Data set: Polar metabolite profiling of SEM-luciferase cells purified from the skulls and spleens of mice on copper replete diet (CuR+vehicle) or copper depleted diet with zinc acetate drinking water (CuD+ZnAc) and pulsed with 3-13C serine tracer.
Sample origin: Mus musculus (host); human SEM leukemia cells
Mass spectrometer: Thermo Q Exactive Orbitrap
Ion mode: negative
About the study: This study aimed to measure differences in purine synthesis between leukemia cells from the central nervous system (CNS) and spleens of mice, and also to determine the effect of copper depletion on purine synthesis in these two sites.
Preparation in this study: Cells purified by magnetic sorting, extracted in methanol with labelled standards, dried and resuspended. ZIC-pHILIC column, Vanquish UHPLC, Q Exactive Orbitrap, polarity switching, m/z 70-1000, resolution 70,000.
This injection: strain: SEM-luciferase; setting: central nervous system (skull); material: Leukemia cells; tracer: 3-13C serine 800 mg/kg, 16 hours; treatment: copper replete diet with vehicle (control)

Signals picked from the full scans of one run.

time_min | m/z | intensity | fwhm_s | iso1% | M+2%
9.43 | 209.031 | 3.0e7 | 22 | 6 | -
9.43 | 111.009 | 2.3e7 | 6 | 7 | -
9.43 | 401.059 | 1.5e7 | 18 | 15 | 5
9.43 | 99.009 | 1.4e7 | 10 | 5 | -
9.43 | 165.041 | 1.2e7 | 26 | 7 | -
9.43 | 390.038 | 9.4e6 | 16 | - | -
9.43 | 202.073 | 5.5e6 | 17 | 11 | -
9.45 | 85.030 | 8.0e6 | 10 | - | -
9.45 | 613.145 | 5.6e6 | 13 | 28 | 7
9.47 | 87.009 | 3.8e7 | 25 | - | -
9.49 | 111.009 | 2.4e7 | 11 | - | -
9.49 | 99.009 | 1.2e7 | 13 | - | -
9.60 | 78.959 | 3.5e7 | 9 | - | -
9.60 | 96.970 | 7.1e6 | 6 | - | -
9.62 | 140.012 | 5.2e8 | 15 | 3 | 1
9.62 | 281.032 | 1.7e8 | 13 | 5 | 2
9.62 | 347.041 | 1.0e8 | 14 | 17 | 5
9.62 | 488.061 | 2.7e7 | 11 | 22 | 9
9.62 | 101.025 | 1.9e7 | 26 | - | -
9.62 | 704.094 | 1.2e7 | 10 | 18 | 6
9.62 | 173.017 | 1.1e7 | 13 | 17 | -
9.62 | 845.116 | 9.9e6 | 9 | 20 | 8
9.62 | 563.072 | 7.2e6 | 10 | 11 | -
9.62 | 303.014 | 5.1e6 | 14 | 8 | -
9.64 | 145.015 | 2.3e7 | 15 | 6 | -
9.64 | 422.052 | 1.1e7 | 10 | 8 | -
9.66 | 87.009 | 1.8e7 | 7 | - | -
9.66 | 341.074 | 5.6e6 | 31 | - | -
9.68 | 163.025 | 2.4e7 | 14 | 5 | 1
9.68 | 105.020 | 1.2e7 | 9 | 4 | -
9.68 | 75.009 | 1.2e7 | 14 | 3 | -
9.68 | 219.979 | 1.2e7 | 19 | - | -
9.70 | 96.970 | 6.3e7 | 5 | - | -
9.70 | 661.050 | 5.3e6 | 7 | 13 | -
9.71 | 176.936 | 2.4e7 | 3 | - | -
9.71 | 207.015 | 2.0e7 | 15 | 7 | -
9.71 | 379.009 | 5.8e6 | 8 | - | -
9.71 | 759.030 | 5.2e6 | 6 | 13 | -
9.73 | 237.989 | 7.1e7 | 15 | 3 | 2
9.73 | 407.029 | 1.9e7 | 11 | 14 | 2
9.73 | 106.996 | 1.5e7 | 14 | - | -
9.73 | 445.019 | 1.0e7 | 11 | 19 | 6
9.73 | 425.040 | 5.1e6 | 9 | 13 | -
9.73 | 406.033 | 5.1e6 | 11 | - | -
9.73 | 618.008 | 4.9e6 | 8 | 11 | -
9.75 | 423.024 | 9.7e6 | 10 | 17 | -
9.77 | 78.959 | 3.4e7 | 22 | - | -
9.77 | 335.967 | 8.5e6 | 13 | 3 | -
9.77 | 715.986 | 6.2e6 | 9 | 11 | 9
9.77 | 574.965 | 5.7e6 | 10 | 9 | -
9.79 | 245.972 | 1.0e7 | 14 | - | -
9.79 | 672.942 | 7.3e6 | 10 | 9 | 6
9.79 | 133.015 | 5.2e6 | 16 | - | -
9.79 | 813.964 | 5.2e6 | 8 | 12 | -
9.81 | 96.970 | 2.2e8 | 8 | - | -
9.81 | 433.944 | 6.6e6 | 11 | 4 | 4
9.81 | 158.926 | 4.9e6 | 14 | - | -
9.83 | 194.947 | 1.0e8 | 14 | - | -
9.83 | 176.936 | 7.8e7 | 11 | - | -
9.83 | 292.924 | 2.0e7 | 13 | - | -
9.83 | 123.999 | 8.1e6 | 23 | - | -
9.85 | 96.970 | 2.3e8 | 15 | - | -
9.87 | 420.023 | 8.3e6 | 11 | 11 | -
9.89 | 322.046 | 1.6e7 | 13 | 13 | 2
9.91 | 123.999 | 9.9e6 | 20 | - | -
9.91 | 333.061 | 9.4e6 | 14 | - | -
9.91 | 480.984 | 5.1e6 | 17 | - | -
9.94 | 106.996 | 1.6e7 | 16 | - | -
9.94 | 134.018 | 9.0e6 | 5 | - | -
10.00 | 94.981 | 8.8e6 | 10 | - | -
10.04 | 179.057 | 1.3e8 | 13 | 7 | 1
10.04 | 275.022 | 6.4e7 | 11 | 9 | 2
10.04 | 274.026 | 1.5e7 | 10 | - | -
10.04 | 333.028 | 1.1e7 | 15 | 13 | 4
10.04 | 161.046 | 7.2e6 | 16 | - | -
10.06 | 133.015 | 4.2e8 | 15 | 5 | 1
10.06 | 115.004 | 4.2e7 | 15 | 5 | 1
10.06 | 351.039 | 5.4e6 | 16 | 12 | -
10.10 | 221.061 | 4.9e6 | 16 | - | -
10.12 | 111.009 | 7.9e6 | 29 | - | -
10.14 | 128.036 | 2.1e7 | 9 | - | -
10.17 | 445.055 | 7.5e7 | 13 | 14 | 3
10.19 | 349.023 | 1.8e7 | 23 | 13 | -
10.19 | 94.981 | 9.9e6 | 8 | - | -
10.19 | 168.991 | 6.0e6 | 13 | - | -
10.27 | 78.959 | 1.3e7 | 8 | - | -
10.31 | 426.024 | 6.3e7 | 17 | 18 | -
10.31 | 106.996 | 1.8e7 | 12 | - | -
10.33 | 505.990 | 2.4e8 | 16 | 18 | 7
10.38 | 135.030 | 2.2e8 | 18 | 4 | 1
10.38 | 207.015 | 4.8e7 | 18 | 7 | 2
10.38 | 96.970 | 2.8e7 | 18 | - | -
10.38 | 123.999 | 9.3e6 | 14 | - | -
10.42 | 423.024 | 1.5e8 | 18 | 13 | 4
10.42 | 422.028 | 3.9e7 | 18 | - | -
10.42 | 134.048 | 7.3e6 | 16 | - | -
10.44 | 128.036 | 2.1e7 | 120 | - | -
10.44 | 129.020 | 9.9e6 | 8 | - | -
10.44 | 101.025 | 7.1e6 | 10 | - | -
10.46 | 153.997 | 8.3e7 | 51 | - | -
